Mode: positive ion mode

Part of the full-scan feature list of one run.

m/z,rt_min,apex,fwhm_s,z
509.150,5.30,1.1e1,4,-
757.215,5.31,3.0e1,2,-
214.186,5.32,5.1e1,4,-
111.988,5.34,2.0e1,8,-
102.015,5.34,1.6e1,8,-
465.232,5.36,5.1e1,4,-
117.940,5.36,1.2e1,5,-
331.079,5.37,1.0e1,2,-
158.006,5.38,2.5e1,18,-
100.511,5.38,1.5e1,13,-
171.998,5.38,1.5e1,11,-
169.980,5.39,1.7e1,6,-
154.989,5.41,1.3e1,3,-
114.972,5.42,1.5e1,7,-
102.014,5.42,9.4e0,4,-
186.963,5.44,4.3e1,3,-
293.217,5.44,3.1e1,4,-
141.965,5.45,4.3e1,7,-
741.220,5.46,1.1e1,5,-
660.205,5.47,2.2e1,3,-
659.197,5.48,3.2e1,4,-
111.522,5.49,1.0e1,6,-
169.984,5.51,1.4e1,6,-
331.089,5.52,4.6e1,2,-
759.219,5.53,4.3e1,3,-
771.218,5.53,2.4e1,3,-
156.971,5.53,1.0e1,5,-
177.061,5.54,1.5e1,2,-
110.022,5.55,1.1e1,4,-
835.282,5.56,2.9e1,3,-
460.111,5.56,2.4e1,4,-
171.998,5.57,1.7e1,7,-
154.993,5.57,1.7e1,6,-
141.963,5.58,3.7e1,6,-
317.251,5.58,1.7e1,3,-
169.981,5.60,2.1e1,12,-
241.897,5.61,1.0e1,8,-
130.011,5.62,1.1e1,10,-
599.313,5.65,2.5e1,3,-
141.965,5.66,3.9e1,25,-
115.968,5.67,2.3e1,10,-
419.156,5.67,1.9e1,4,-
156.973,5.67,1.7e1,3,-
111.525,5.68,1.0e1,5,-
111.989,5.70,2.4e1,13,-
158.008,5.72,2.6e1,15,-
130.010,5.73,1.6e1,6,-
186.961,5.74,4.7e1,30,-
114.971,5.74,1.2e1,6,-
771.222,5.75,3.6e1,5,-
112.963,5.75,1.7e1,28,-
100.508,5.76,1.2e1,5,-
331.089,5.77,3.0e1,4,-
330.083,5.78,2.0e1,3,-
579.141,5.81,4.3e1,7,-
468.249,5.82,2.1e1,4,-
102.017,5.84,1.1e1,15,-
110.020,5.85,2.3e1,19,-
354.197,5.89,2.6e1,4,-
1123.391,5.89,1.4e1,3,-
237.958,5.89,3.2e1,4,-
237.965,5.92,2.9e1,5,-
121.031,5.92,1.6e1,2,-
689.221,5.93,1.2e1,5,-
117.962,5.93,1.0e1,16,-
187.960,5.94,1.0e1,5,-
169.980,5.95,1.4e1,5,-
158.006,5.99,2.5e1,16,-
145.935,6.00,1.7e1,11,-
102.014,6.03,1.0e1,7,-
469.112,6.04,1.9e1,4,-
182.972,6.04,1.5e1,6,-
139.992,6.05,1.4e1,6,-
659.207,6.06,1.9e1,4,-
115.969,6.06,1.8e1,9,-
353.092,6.07,1.9e1,6,-
112.018,6.10,3.1e1,62,-
130.014,6.10,1.4e1,5,-
331.081,6.11,1.4e1,6,-
100.511,6.11,1.5e1,7,-
115.967,6.12,1.5e1,2,-
110.018,6.15,2.1e1,8,-
154.996,6.15,1.6e1,3,-
172.002,6.15,1.3e1,6,-
158.006,6.16,2.8e1,19,-
112.959,6.16,1.2e1,11,-
111.524,6.20,1.0e1,10,-
142.966,6.21,1.0e1,2,-
557.176,6.23,2.3e1,4,-
557.167,6.24,2.0e1,4,-
115.968,6.27,1.8e1,6,-
154.992,6.27,2.1e1,5,-
689.217,6.29,3.5e1,5,1
111.986,6.29,2.6e1,4,-
139.993,6.30,1.5e1,4,-
241.894,6.30,1.3e1,4,-
112.961,6.30,1.1e1,2,-
145.938,6.31,1.0e1,3,-
169.979,6.32,1.5e1,3,-
399.204,6.32,9.7e0,5,-
430.132,6.33,4.6e1,5,-
179.145,6.33,2.3e1,2,-
197.155,6.33,1.2e1,3,-
114.975,6.33,1.0e1,6,-
117.939,6.33,1.0e1,5,-
481.316,6.34,2.4e1,3,-
110.018,6.34,1.5e1,5,-
613.158,6.35,1.7e1,2,-
130.011,6.35,1.5e1,6,-
457.126,6.35,1.1e1,4,-
141.964,6.36,4.6e1,38,-
115.967,6.36,2.2e1,6,-
669.193,6.37,1.7e1,5,-
873.184,6.38,3.6e1,2,-
281.228,6.40,1.9e1,4,-
417.078,6.40,1.0e1,3,-
873.197,6.41,4.9e1,3,-
547.293,6.41,2.7e1,5,-
874.183,6.41,2.2e1,6,-
802.254,6.41,1.6e1,4,-
801.227,6.42,4.1e1,5,1
145.935,6.44,1.3e1,14,-
130.014,6.44,1.2e1,6,-
171.998,6.44,1.8e1,10,-
241.891,6.44,1.5e1,7,-
143.965,6.44,1.4e1,6,-
154.994,6.46,1.9e1,5,-
111.988,6.47,2.8e1,10,-
102.017,6.48,1.4e1,2,-
130.009,6.49,1.1e1,5,-
405.123,6.50,1.2e1,4,-
156.978,6.51,1.2e1,5,-
139.994,6.55,2.0e1,8,-
100.509,6.55,1.5e1,20,-
111.984,6.59,2.1e1,4,-
149.957,6.61,1.1e1,6,-
115.968,6.62,1.9e1,15,-
549.316,6.63,1.7e1,7,-
171.998,6.65,2.3e1,5,-
158.007,6.67,2.2e1,6,-
102.012,6.67,9.3e0,4,-
169.981,6.68,1.8e1,7,-
114.973,6.69,1.3e1,9,-
141.962,6.71,3.4e1,7,-
111.985,6.71,2.1e1,7,-
241.890,6.71,1.9e1,8,-
143.967,6.71,1.5e1,9,-
110.020,6.75,2.3e1,20,-
139.993,6.75,1.7e1,5,-
117.940,6.76,1.0e1,4,-
111.988,6.78,3.3e1,5,-
154.994,6.78,2.3e1,5,-
112.962,6.78,1.3e1,7,-
159.969,6.81,1.3e1,7,-
303.882,6.81,1.1e1,7,-
156.971,6.82,1.3e1,4,-
117.962,6.86,1.1e1,4,-
112.969,6.88,1.0e1,5,-
117.936,6.88,9.5e0,8,-
241.890,6.88,1.4e1,6,-
145.933,6.88,1.4e1,4,-
111.523,6.88,1.1e1,7,-
143.963,6.91,1.1e1,8,-
115.968,6.93,2.1e1,18,-
159.971,6.93,1.5e1,5,-
154.994,6.93,1.1e1,4,-
110.021,6.94,2.1e1,4,-
102.017,6.94,1.4e1,4,-
112.962,6.97,2.1e1,3,-
184.980,6.97,1.9e1,3,-
159.973,6.99,1.2e1,4,-
156.970,6.99,2.0e1,6,-
110.019,7.00,2.5e1,11,-
169.984,7.00,2.3e1,29,-
111.520,7.00,1.2e1,4,-
102.013,7.00,1.1e1,7,-
497.153,7.02,2.0e1,5,-
111.986,7.03,2.8e1,14,-
497.145,7.03,1.7e1,5,-
112.965,7.04,1.3e1,8,-
159.970,7.05,1.5e1,5,-
145.933,7.06,1.4e1,11,-
141.964,7.07,4.2e1,25,-
130.012,7.08,1.1e1,13,-
141.002,7.09,1.0e1,5,-
528.163,7.10,4.7e1,3,-
184.986,7.10,1.2e1,3,-
156.971,7.11,1.1e1,6,-
114.970,7.12,1.2e1,4,-
301.076,7.15,1.5e1,5,-
143.961,7.15,1.1e1,5,-
171.995,7.16,1.8e1,4,-
383.157,7.17,4.9e1,6,1
159.123,7.17,2.0e1,6,-
115.968,7.17,1.8e1,10,-
159.970,7.17,1.6e1,8,-
171.112,7.17,1.0e1,6,-
177.133,7.18,1.8e1,6,-
360.281,7.19,3.5e1,7,-
374.294,7.19,3.1e1,5,-
267.072,7.19,2.2e1,7,-
149.134,7.20,3.5e1,3,-
235.176,7.20,2.3e1,4,-
365.141,7.21,3.1e1,4,-
135.117,7.21,1.1e1,9,-
145.930,7.21,1.0e1,3,-
112.962,7.21,1.4e1,6,-
111.520,7.23,1.1e1,6,-
111.985,7.24,2.9e1,6,-
139.996,7.24,1.6e1,4,-
114.971,7.25,1.7e1,7,-
158.006,7.27,3.0e1,9,-
130.009,7.28,1.4e1,6,-
143.963,7.29,1.4e1,2,-
154.995,7.30,2.0e1,5,-
182.966,7.30,1.2e1,5,-
141.962,7.31,3.5e1,7,-
110.022,7.32,2.7e1,9,-
100.510,7.34,1.6e1,14,-
139.992,7.35,1.8e1,8,-
241.893,7.36,1.7e1,6,-
130.013,7.37,1.8e1,11,-
331.094,7.37,1.2e1,4,-
111.987,7.37,2.5e1,22,-
169.984,7.37,2.1e1,17,-
258.891,7.37,1.6e1,5,-
115.967,7.38,2.9e1,8,-
110.020,7.40,2.7e1,25,-
154.996,7.40,2.2e1,4,-
117.960,7.40,9.5e0,6,-
171.999,7.42,2.1e1,15,-
182.980,7.42,1.8e1,4,-
114.973,7.42,1.5e1,3,-
159.971,7.44,1.7e1,2,-
111.523,7.45,1.2e1,8,-
145.937,7.47,1.4e1,3,-
241.889,7.48,1.8e1,5,-
154.994,7.53,2.3e1,7,-
158.011,7.53,2.2e1,4,-
266.064,7.53,2.2e1,2,-
130.010,7.53,1.5e1,8,-
195.141,7.53,3.6e1,3,-
111.520,7.53,1.1e1,6,-
115.967,7.55,1.8e1,6,-
267.079,7.56,1.2e1,6,-
145.932,7.57,1.4e1,6,-
149.138,7.58,2.5e1,8,-
296.239,7.58,1.6e1,4,-
159.119,7.59,1.2e1,6,-
196.143,7.59,1.1e1,5,-
366.152,7.59,3.4e1,8,-
177.131,7.59,1.6e1,9,-
126.961,7.59,9.7e0,6,-
266.068,7.60,3.3e1,8,-
154.998,7.60,1.9e1,4,-
139.990,7.60,1.6e1,5,-
112.966,7.60,1.6e1,11,-
172.000,7.62,1.6e1,10,-
353.238,7.63,3.6e1,8,-
296.235,7.63,2.1e1,3,-
307.092,7.64,4.2e1,6,-
149.135,7.64,2.2e1,7,-
481.322,7.64,1.5e1,9,-
301.256,7.64,1.3e1,3,-
159.124,7.64,1.0e1,4,-
426.184,7.64,9.9e0,4,-
238.072,7.65,1.1e1,3,-
182.990,7.66,1.6e1,5,-
179.148,7.67,2.6e1,7,-
117.961,7.67,1.6e1,5,-
139.994,7.70,1.6e1,5,-
182.974,7.70,1.6e1,3,-
143.962,7.70,1.5e1,8,-
279.092,7.71,1.2e1,6,-
117.936,7.72,1.1e1,3,-
113.017,7.73,1.0e1,7,-
161.135,7.74,1.9e1,6,-
111.522,7.74,1.6e1,10,-
130.014,7.74,1.5e1,10,-
161.140,7.75,1.8e1,5,-
156.972,7.75,1.6e1,6,-
169.985,7.78,2.1e1,16,-
241.889,7.80,1.9e1,4,-
145.934,7.81,1.4e1,9,-
141.964,7.82,5.0e1,45,-
139.988,7.82,1.4e1,6,-
303.893,7.84,1.1e1,3,-
184.991,7.85,1.5e1,7,-
156.968,7.86,1.5e1,5,-
258.897,7.86,1.3e1,5,-
114.972,7.88,1.5e1,13,-
116.977,7.89,1.1e1,3,-
567.324,7.90,4.6e1,6,-
130.015,7.90,1.6e1,11,-
636.227,7.92,1.0e1,3,-
550.322,7.93,3.9e1,8,-
568.323,7.93,2.0e1,9,-
639.252,7.94,3.1e1,11,-
301.258,7.94,2.8e1,8,-
602.369,7.94,1.7e1,8,-
159.968,7.94,1.6e1,14,-
154.994,7.95,2.1e1,7,-
156.970,7.95,1.5e1,7,-
638.241,7.96,3.3e1,7,-
115.968,7.96,2.3e1,10,-
145.931,7.97,1.6e1,3,-
102.017,7.97,9.1e0,6,-
241.892,7.98,1.6e1,9,-
112.959,7.98,1.5e1,7,-
505.283,7.99,1.1e1,4,-
112.966,8.00,1.7e1,18,-
551.325,8.00,1.1e1,5,-
257.233,8.01,2.5e1,6,-
531.295,8.01,1.9e1,6,-
607.310,8.01,1.2e1,5,-
638.247,8.02,3.8e1,5,-
110.021,8.02,3.2e1,23,-
171.996,8.02,1.5e1,8,-
485.306,8.02,1.0e1,6,-
258.896,8.02,1.0e1,5,-
302.259,8.03,9.5e0,10,-
567.325,8.03,4.5e1,3,-
299.237,8.04,1.0e1,4,-
113.015,8.05,9.6e0,4,-
139.990,8.06,1.8e1,5,-
145.935,8.08,1.3e1,10,-
111.521,8.08,1.2e1,13,-
115.970,8.10,2.2e1,14,-
112.519,8.10,9.2e0,9,-
111.985,8.11,2.9e1,26,-
130.008,8.12,1.0e1,5,-
301.269,8.14,1.2e1,4,-
112.018,8.15,4.9e1,49,-
228.203,8.18,2.1e1,4,-
171.993,8.19,1.3e1,3,-
139.992,8.19,1.9e1,11,-
156.975,8.22,2.1e1,6,-
241.890,8.24,1.5e1,9,-
236.946,8.25,1.0e1,7,-
130.011,8.30,1.2e1,6,-
241.894,8.30,1.9e1,3,-
141.964,8.31,4.3e1,18,-
111.524,8.31,2.0e1,6,-
114.972,8.32,1.2e1,3,-
169.982,8.33,1.9e1,8,-
141.967,8.34,3.9e1,4,-
115.966,8.34,2.4e1,12,-
199.997,8.36,1.1e1,4,-
130.014,8.39,1.6e1,17,-
113.019,8.39,1.1e1,3,-
139.991,8.40,2.4e1,17,-
303.892,8.40,1.2e1,8,-
145.933,8.41,1.7e1,3,-
171.999,8.41,1.6e1,9,-
117.966,8.42,9.6e0,11,-
112.519,8.46,1.1e1,3,-
159.970,8.47,1.7e1,14,-
258.899,8.47,1.0e1,5,-
112.963,8.49,1.6e1,18,-
113.018,8.49,1.1e1,4,-
114.975,8.50,1.2e1,7,-
115.970,8.51,2.1e1,21,-
111.990,8.52,2.3e1,4,-
169.982,8.52,1.8e1,10,-
145.931,8.52,1.1e1,5,-
186.964,8.53,5.1e1,6,-
324.228,8.54,1.7e1,5,-
165.993,8.54,1.0e1,5,-
241.889,8.55,1.8e1,4,1
324.222,8.55,1.4e1,12,-
159.965,8.58,1.7e1,6,-
140.999,8.58,1.0e1,6,-
169.986,8.64,2.0e1,6,-
100.511,8.64,1.6e1,4,-
102.015,8.64,1.3e1,4,-
115.966,8.66,1.7e1,5,-
184.990,8.68,1.6e1,3,-
113.017,8.69,1.1e1,4,-
199.988,8.69,1.0e1,5,-
171.999,8.70,1.8e1,10,-
130.014,8.72,1.5e1,4,-
141.001,8.72,1.0e1,5,-
115.971,8.78,2.3e1,3,-
112.964,8.79,1.8e1,12,-
169.984,8.79,1.8e1,4,-
140.998,8.79,1.3e1,3,-
115.967,8.81,2.1e1,6,-
141.964,8.83,4.9e1,42,-
130.011,8.83,1.5e1,5,-
158.006,8.84,2.2e1,9,-
241.895,8.84,1.7e1,5,-
158.011,8.85,2.6e1,8,-
171.998,8.85,1.9e1,6,-
154.997,8.85,1.9e1,7,-
102.016,8.85,9.4e0,4,-
143.969,8.85,1.3e1,5,-
145.936,8.85,1.2e1,4,-
100.510,8.86,2.2e1,12,-
154.991,8.88,1.9e1,3,-
111.520,8.88,1.7e1,4,-
